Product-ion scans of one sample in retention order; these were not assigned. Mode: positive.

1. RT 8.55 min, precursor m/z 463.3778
444.3621: I = 4
431.3553: I = 12
428.3615: I = 5
413.3629: I = 3
339.2884: I = 6
339.2442: I = 5
302.2133: I = 5
293.2838: I = 4
206.1217: I = 3
205.1239: I = 6
204.1496: I = 4
189.0904: I = 5
187.1492: I = 3
183.0420: I = 6
175.1121: I = 3
166.0954: I = 15
165.0909: I = 100
151.0766: I = 9
149.1323: I = 3
149.0942: I = 5
137.0959: I = 7
109.1002: I = 4

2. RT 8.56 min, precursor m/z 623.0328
623.0284: I = 57
558.0165: I = 46
545.4078: I = 30
540.0030: I = 100
477.9851: I = 43
475.9942: I = 51
455.9892: I = 52
447.3865: I = 26
429.3665: I = 32
415.9703: I = 47
393.9729: I = 73
334.9323: I = 25
331.9587: I = 32
309.9533: I = 45
285.9599: I = 26
272.9392: I = 23
269.9409: I = 21
248.9838: I = 23
179.1044: I = 22
165.0912: I = 94
137.1011: I = 22

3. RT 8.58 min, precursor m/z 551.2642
551.2640: I = 100
536.2487: I = 7
524.2732: I = 6
523.2687: I = 32
508.2374: I = 3
497.2782: I = 4
496.2828: I = 4
495.2727: I = 9
480.2562: I = 3
463.2031: I = 5
452.2546: I = 6
451.2450: I = 10
450.2354: I = 5
449.2247: I = 3
436.2182: I = 7
423.2534: I = 7
285.1516: I = 3
239.1884: I = 4

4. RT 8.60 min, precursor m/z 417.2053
417.2071: I = 100
401.1912: I = 6
399.1938: I = 11
345.1650: I = 9
344.1712: I = 8
343.1702: I = 42
328.1545: I = 6
327.1572: I = 10
326.1637: I = 8
325.1608: I = 31
300.1648: I = 6
299.1623: I = 29
298.1662: I = 12
297.1644: I = 70
241.0987: I = 7
217.0838: I = 4
186.0467: I = 7
159.0245: I = 8
148.9996: I = 4
146.0623: I = 4
145.0051: I = 9
132.0823: I = 4

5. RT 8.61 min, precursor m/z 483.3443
483.3446: I = 100
481.3618: I = 14
466.3734: I = 4
465.3776: I = 5
439.1845: I = 5
321.2646: I = 5
319.2580: I = 8
308.3286: I = 4
283.1755: I = 18
177.1117: I = 6
165.0934: I = 6

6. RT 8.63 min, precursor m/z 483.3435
483.3443: I = 100
481.3641: I = 9
480.3127: I = 8
465.3759: I = 8
284.1787: I = 9
283.1782: I = 19
159.0922: I = 11
147.1029: I = 5
133.0863: I = 6

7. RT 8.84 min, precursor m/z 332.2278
332.2269: I = 100
313.2690: I = 25
165.0008: I = 14

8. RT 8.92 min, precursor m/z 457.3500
457.3500: I = 100
229.2156: I = 6
211.2044: I = 12
191.1749: I = 2
181.1066: I = 1
180.1009: I = 3
179.0680: I = 2
169.1049: I = 1
168.1063: I = 2
165.0909: I = 1
161.1325: I = 1
134.0894: I = 2
115.0356: I = 7
109.1001: I = 2
95.0886: I = 1

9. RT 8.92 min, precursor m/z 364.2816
364.2829: I = 100
319.1561: I = 10

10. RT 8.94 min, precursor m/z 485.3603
485.3599: I = 100
483.3816: I = 7
483.3429: I = 8
482.3987: I = 4
343.1453: I = 1
341.1425: I = 2
196.1399: I = 1
162.0215: I = 5

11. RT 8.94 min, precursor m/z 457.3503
457.3504: I = 100
455.2449: I = 2
441.3647: I = 2
325.1461: I = 2
229.2162: I = 3
211.2029: I = 4
203.1117: I = 2
181.1015: I = 4
180.1019: I = 5
168.1017: I = 3
165.0913: I = 4
134.0942: I = 3
123.1189: I = 2
123.0985: I = 2
115.0342: I = 2

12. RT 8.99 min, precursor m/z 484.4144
484.4153: I = 100
482.5202: I = 5
482.4003: I = 19
481.3643: I = 8
208.1346: I = 4
206.1172: I = 5
196.1320: I = 10
194.1160: I = 5

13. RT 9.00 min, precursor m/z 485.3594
485.3603: I = 100
483.4057: I = 28
483.3434: I = 12
482.3976: I = 31
464.3809: I = 10
222.1476: I = 10
208.1335: I = 30
206.1191: I = 10
196.1338: I = 21
195.1252: I = 12
177.1088: I = 6
119.0869: I = 7

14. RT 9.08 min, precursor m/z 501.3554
501.3534: I = 100
499.3473: I = 18
498.3680: I = 4
168.0393: I = 7

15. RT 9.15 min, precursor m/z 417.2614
417.2625: I = 50
167.0964: I = 4
166.0944: I = 9
165.0906: I = 100
137.0981: I = 6

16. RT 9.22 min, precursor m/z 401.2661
401.2656: I = 100
399.3301: I = 5
381.3806: I = 5
120.0796: I = 4

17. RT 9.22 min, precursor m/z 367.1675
367.1700: I = 100
351.1527: I = 5
349.1597: I = 11
335.2531: I = 8
323.1588: I = 9
321.1646: I = 16
279.1169: I = 5
213.0704: I = 6
211.0461: I = 7
199.0530: I = 6
191.0367: I = 4
189.0341: I = 12
185.0401: I = 7
183.0269: I = 4
178.0151: I = 5
177.0316: I = 7
176.0222: I = 7
163.0234: I = 8
162.9966: I = 9
145.0066: I = 7
133.0995: I = 8
123.1136: I = 8

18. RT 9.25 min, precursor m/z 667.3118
667.3109: I = 100
635.2726: I = 2
609.2953: I = 8
608.2916: I = 9
607.2933: I = 26
594.2820: I = 4
593.2831: I = 2
578.2684: I = 3
575.2730: I = 3
547.2640: I = 5
337.2763: I = 3
335.2664: I = 4
334.2383: I = 3
333.2482: I = 3

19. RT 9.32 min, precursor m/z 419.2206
419.2218: I = 95
403.2118: I = 9
401.2104: I = 12
363.1934: I = 6
348.1821: I = 6
347.1844: I = 41
345.1844: I = 60
329.1713: I = 14
328.1784: I = 10
327.1738: I = 31
302.1826: I = 9
301.1791: I = 25
300.1830: I = 19
299.1784: I = 100
265.2498: I = 9
235.1022: I = 5
215.0825: I = 8
203.0692: I = 5
201.0709: I = 6
187.0549: I = 7
161.0203: I = 7
147.1180: I = 7

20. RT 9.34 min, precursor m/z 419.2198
419.2205: I = 89
403.2184: I = 5
402.2112: I = 10
401.2104: I = 14
347.1811: I = 26
346.1892: I = 6
345.1831: I = 35
329.1649: I = 9
328.1769: I = 8
327.1756: I = 20
301.1763: I = 22
300.1811: I = 20
299.1798: I = 100
243.1210: I = 5
215.0848: I = 6
201.0691: I = 7
163.1156: I = 9
149.0057: I = 6
145.0095: I = 8
138.9988: I = 9
135.1219: I = 8
127.0748: I = 8

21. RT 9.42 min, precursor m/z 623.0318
623.0301: I = 100
558.0204: I = 46
540.0075: I = 62
477.9868: I = 57
475.9919: I = 61
457.9901: I = 37
413.9787: I = 27
351.9565: I = 23
291.9384: I = 32
289.9475: I = 28
245.9287: I = 22

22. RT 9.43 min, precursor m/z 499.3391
499.3383: I = 100
497.4453: I = 3
497.3428: I = 2
140.0676: I = 4

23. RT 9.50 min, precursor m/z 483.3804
483.3811: I = 100
481.3636: I = 5
438.4072: I = 7
222.1508: I = 5
209.1414: I = 5
208.1339: I = 9
196.1338: I = 17
144.0749: I = 3
133.0847: I = 4

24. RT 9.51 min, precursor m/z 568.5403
568.5398: I = 89
552.5220: I = 6
383.3729: I = 7
382.3649: I = 9
241.2369: I = 5
170.1535: I = 100
131.0728: I = 5

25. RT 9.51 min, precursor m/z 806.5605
806.5620: I = 100
786.5923: I = 10
785.5814: I = 11
431.2774: I = 9
415.2864: I = 5
414.2711: I = 14
413.2627: I = 27
374.2806: I = 6
357.2744: I = 11
356.2647: I = 11
355.2630: I = 11
184.0707: I = 6

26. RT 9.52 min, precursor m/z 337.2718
337.2713: I = 100

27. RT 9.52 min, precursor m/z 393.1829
393.1838: I = 100
376.1741: I = 3
375.1670: I = 4
347.1766: I = 7
217.0276: I = 3
211.0548: I = 3
211.0314: I = 3
201.1595: I = 3
199.0519: I = 3
199.0155: I = 3
198.0521: I = 3
189.0334: I = 4
173.0028: I = 3
171.0241: I = 4
170.9986: I = 3
163.0155: I = 6
158.9924: I = 4
157.0081: I = 4
133.1064: I = 4
132.1025: I = 6
131.0841: I = 3
107.0855: I = 4

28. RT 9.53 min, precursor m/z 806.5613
806.5598: I = 100
414.2662: I = 15
413.2665: I = 29
393.1689: I = 10
357.2734: I = 14
355.2627: I = 16

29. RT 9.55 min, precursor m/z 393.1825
393.1840: I = 100
375.1730: I = 6
349.1770: I = 4
348.3270: I = 5
348.1863: I = 4
347.1790: I = 6
223.0529: I = 4
213.0535: I = 4
199.0199: I = 4
187.0202: I = 3
185.0018: I = 4
177.0278: I = 4
175.0009: I = 4
173.0016: I = 3
171.0213: I = 4
163.0166: I = 3
158.9871: I = 4
157.1004: I = 4
157.0102: I = 5
149.0009: I = 4
133.0996: I = 4
132.1023: I = 7

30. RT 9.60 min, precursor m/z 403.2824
403.2822: I = 100
401.3399: I = 14
401.2279: I = 3
386.2727: I = 4
385.2698: I = 7
367.1487: I = 9
366.1534: I = 6
365.1500: I = 11
177.0919: I = 3
133.1008: I = 4
109.0662: I = 4

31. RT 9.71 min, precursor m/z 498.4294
498.4315: I = 100
452.4288: I = 8
236.1600: I = 5
224.1636: I = 6
222.1484: I = 20
211.1470: I = 8
210.1525: I = 6
192.1759: I = 4
176.1419: I = 7
164.1450: I = 9

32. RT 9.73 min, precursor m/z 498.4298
498.4293: I = 100
496.4231: I = 3
452.4215: I = 4
250.1822: I = 3
236.1615: I = 4
223.1534: I = 4
222.1472: I = 13
210.1513: I = 13
176.1421: I = 5
164.1416: I = 6
150.1248: I = 5
149.1303: I = 4
122.0982: I = 4

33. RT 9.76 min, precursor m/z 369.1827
369.1844: I = 100
367.2837: I = 20
353.1765: I = 6
351.1741: I = 12
325.1788: I = 11
324.1787: I = 12
323.1799: I = 38
308.2948: I = 4
305.2463: I = 4
297.1407: I = 4
255.1132: I = 4
227.0847: I = 10
215.0658: I = 4
213.0722: I = 5
201.0503: I = 4
185.0371: I = 6
175.0180: I = 4
173.0370: I = 4
159.9911: I = 4
158.0137: I = 5
119.0879: I = 4
93.0681: I = 4

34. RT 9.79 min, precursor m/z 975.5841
975.5806: I = 2
701.3031: I = 2
700.3281: I = 2
677.2968: I = 4
661.2948: I = 10
660.2897: I = 34
659.2866: I = 100
581.2463: I = 3
392.0638: I = 2
369.1915: I = 3
341.2999: I = 3
340.2907: I = 5
339.2865: I = 19
335.2554: I = 3

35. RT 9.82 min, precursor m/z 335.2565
335.3232: I = 3
335.2569: I = 100
334.2695: I = 2
334.2155: I = 1

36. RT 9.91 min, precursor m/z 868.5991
545.4960: I = 17
544.4919: I = 54
528.4983: I = 6
527.4764: I = 8
526.4810: I = 29
487.3668: I = 5
486.3637: I = 25
485.3593: I = 100
409.3065: I = 11
408.3035: I = 8
300.2868: I = 11
283.2777: I = 6
282.2749: I = 14
254.2465: I = 9
250.1806: I = 9
236.2390: I = 6

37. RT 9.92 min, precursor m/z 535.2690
535.2690: I = 100
533.3380: I = 9
509.2712: I = 5
507.2749: I = 7
476.2608: I = 12
463.2879: I = 9
461.2387: I = 5

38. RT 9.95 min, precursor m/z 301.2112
301.2124: I = 37
277.2682: I = 6
276.2614: I = 29
260.2583: I = 9
259.2521: I = 22
258.2506: I = 100
257.2470: I = 24
241.2499: I = 7
240.2391: I = 22
239.2356: I = 7
179.1764: I = 4
165.1605: I = 8
135.1129: I = 8
123.1205: I = 4
107.0872: I = 7
103.0771: I = 12

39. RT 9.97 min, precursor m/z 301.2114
301.2112: I = 27
276.2606: I = 20
275.2598: I = 15
260.2574: I = 6
259.2550: I = 21
258.2505: I = 100
257.2484: I = 43
241.2461: I = 7
240.2399: I = 31
239.2372: I = 5
222.2287: I = 8
188.1680: I = 4
137.1309: I = 9
110.1000: I = 5
104.0792: I = 5
98.1057: I = 8
96.0880: I = 4

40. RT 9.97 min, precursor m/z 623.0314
623.0312: I = 100
621.2690: I = 47
562.2511: I = 12
561.2529: I = 9
558.0150: I = 27
540.0114: I = 54
534.2584: I = 9
477.9859: I = 34
475.9927: I = 20
458.9889: I = 11
457.9824: I = 13
455.9919: I = 17
415.9689: I = 14
413.9758: I = 25
393.9702: I = 14
373.9680: I = 9
351.9605: I = 18
331.9589: I = 19
311.9456: I = 11
289.9430: I = 10
269.9413: I = 14
245.9356: I = 18

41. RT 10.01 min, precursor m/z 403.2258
403.2261: I = 100
378.1944: I = 7
373.2191: I = 7
355.1866: I = 6
339.1656: I = 7
337.1737: I = 5
331.1898: I = 13
330.1878: I = 18
329.1888: I = 47
311.1747: I = 6
300.1885: I = 5
231.0789: I = 6
217.0686: I = 6
203.0505: I = 11
189.0417: I = 6
177.0866: I = 9
175.0177: I = 12
173.0373: I = 5
170.9898: I = 8
161.0007: I = 12
154.9817: I = 6

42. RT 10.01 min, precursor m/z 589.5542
589.5531: I = 100
564.2354: I = 5
533.2520: I = 21
505.2199: I = 4
461.2278: I = 6
310.3115: I = 6
120.0793: I = 6
111.1152: I = 10
97.1100: I = 4

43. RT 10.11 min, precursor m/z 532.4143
532.4140: I = 100
520.2457: I = 2
507.2758: I = 17
507.2260: I = 2
506.2342: I = 7
489.2647: I = 2
486.4022: I = 2
461.2316: I = 4
448.2143: I = 3
447.2165: I = 14
435.2548: I = 8
434.2474: I = 4
433.1984: I = 3
324.2588: I = 3
270.1516: I = 3
257.1433: I = 2
256.1319: I = 13
245.1390: I = 2
244.1363: I = 10
210.1274: I = 6
199.1292: I = 2
198.1266: I = 7

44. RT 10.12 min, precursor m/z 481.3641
481.3658: I = 100
479.3507: I = 17
444.3557: I = 10
443.3665: I = 10
277.2196: I = 15
203.1389: I = 42
165.0908: I = 11
163.1132: I = 7
140.0646: I = 10

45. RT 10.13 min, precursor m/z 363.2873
363.2872: I = 100

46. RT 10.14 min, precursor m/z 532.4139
532.4132: I = 100
530.5500: I = 2
530.4985: I = 1
529.4998: I = 2
507.2730: I = 2
487.4104: I = 2
486.4070: I = 3
447.2166: I = 1
435.2536: I = 2
368.3474: I = 1
367.3431: I = 1
271.1506: I = 3
270.1492: I = 1
257.1362: I = 5
256.1331: I = 14
245.1388: I = 4
244.1320: I = 15
211.1360: I = 1
210.1281: I = 6
198.1286: I = 5
185.1132: I = 1
184.1096: I = 2

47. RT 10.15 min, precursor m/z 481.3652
481.3643: I = 100
443.3480: I = 1
424.9467: I = 1
165.0888: I = 1
112.1011: I = 1

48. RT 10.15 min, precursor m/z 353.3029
353.3016: I = 100
351.2845: I = 24
331.3004: I = 3

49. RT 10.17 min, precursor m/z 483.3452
483.3437: I = 100
481.3642: I = 37
480.5201: I = 5
227.1115: I = 6

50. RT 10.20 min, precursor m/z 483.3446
483.3456: I = 100
481.5139: I = 4
481.3556: I = 9
228.1078: I = 6
227.1035: I = 13
203.1458: I = 4

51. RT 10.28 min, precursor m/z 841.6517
486.3654: I = 3
485.3564: I = 9
484.3474: I = 21
483.3436: I = 100
482.3350: I = 18
456.3828: I = 3
455.3530: I = 3
423.3412: I = 2
382.2991: I = 3
381.2969: I = 6
319.2610: I = 3
184.0688: I = 4

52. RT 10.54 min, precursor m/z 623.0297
623.0339: I = 100
621.4628: I = 35
620.3658: I = 46
585.4037: I = 30
540.0057: I = 71
477.9836: I = 100
457.9792: I = 47
455.9754: I = 35
413.9809: I = 38
339.2914: I = 99

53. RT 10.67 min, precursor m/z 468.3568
468.3570: I = 100
466.5341: I = 4
371.1806: I = 7
369.1927: I = 4
186.0665: I = 9
167.1030: I = 4
166.0939: I = 4
165.0922: I = 16

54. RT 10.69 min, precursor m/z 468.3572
468.3571: I = 100
466.5341: I = 4
466.3752: I = 2
465.3877: I = 2
371.1827: I = 2
323.1416: I = 3
186.0645: I = 2
166.0946: I = 8
165.0909: I = 9

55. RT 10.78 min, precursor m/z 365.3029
365.3028: I = 100
151.0750: I = 5

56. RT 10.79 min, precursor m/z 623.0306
623.0349: I = 100
559.0318: I = 25
558.0184: I = 32
541.0130: I = 22
540.0071: I = 55
538.0081: I = 23
477.9828: I = 67
475.9953: I = 40
455.9816: I = 28
413.9754: I = 40
393.9735: I = 64
373.9640: I = 25
351.9594: I = 25
339.2899: I = 32
332.9378: I = 21
331.9510: I = 29
290.9255: I = 22
289.9436: I = 27
287.9474: I = 21
285.9544: I = 20
274.9329: I = 21
208.9650: I = 24

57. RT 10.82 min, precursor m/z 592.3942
576.5782: I = 7
558.3849: I = 6
557.3880: I = 12
482.3734: I = 6
441.3705: I = 10
418.3773: I = 11
417.3679: I = 28
416.3633: I = 100
397.3833: I = 9
315.2978: I = 8
310.3131: I = 5
297.2722: I = 8
247.0979: I = 8
236.2349: I = 10
217.0860: I = 20
216.0768: I = 12
205.1255: I = 8
191.1058: I = 13
175.0754: I = 8
152.0831: I = 14
151.0742: I = 49
150.0678: I = 11

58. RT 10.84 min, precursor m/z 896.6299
896.6302: I = 9
735.5687: I = 4
574.5346: I = 9
573.5259: I = 43
572.5240: I = 100
555.5189: I = 16
554.5124: I = 42
537.5024: I = 5
536.5019: I = 7
447.3885: I = 10
430.3766: I = 6
429.3733: I = 17
300.2906: I = 33
283.2805: I = 9
282.2794: I = 26
265.2540: I = 8
264.2650: I = 9
252.2688: I = 5
221.1581: I = 4
206.1251: I = 4
166.0947: I = 9
165.0908: I = 49

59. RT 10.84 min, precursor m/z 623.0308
623.0308: I = 100
603.5444: I = 13
559.0333: I = 14
558.0154: I = 16
540.0028: I = 52
477.9895: I = 37
475.9933: I = 18
415.9722: I = 16
393.9663: I = 30
371.9626: I = 13
351.9633: I = 13
340.3044: I = 13
339.2883: I = 15
333.9483: I = 27
331.9518: I = 53
289.9429: I = 17
288.9886: I = 20
287.9488: I = 14
285.9471: I = 14
247.9371: I = 21
206.9632: I = 13
186.9639: I = 15

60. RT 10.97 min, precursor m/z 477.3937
477.3965: I = 50
475.3983: I = 28
445.3663: I = 23
256.2619: I = 100
228.2388: I = 27

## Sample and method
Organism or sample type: Homo sapiens
Mass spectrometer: maXis
Study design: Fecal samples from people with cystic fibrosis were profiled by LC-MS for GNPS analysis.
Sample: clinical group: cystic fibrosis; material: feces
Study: CF Fecal study
Tags: cystic fibrosis, fecal
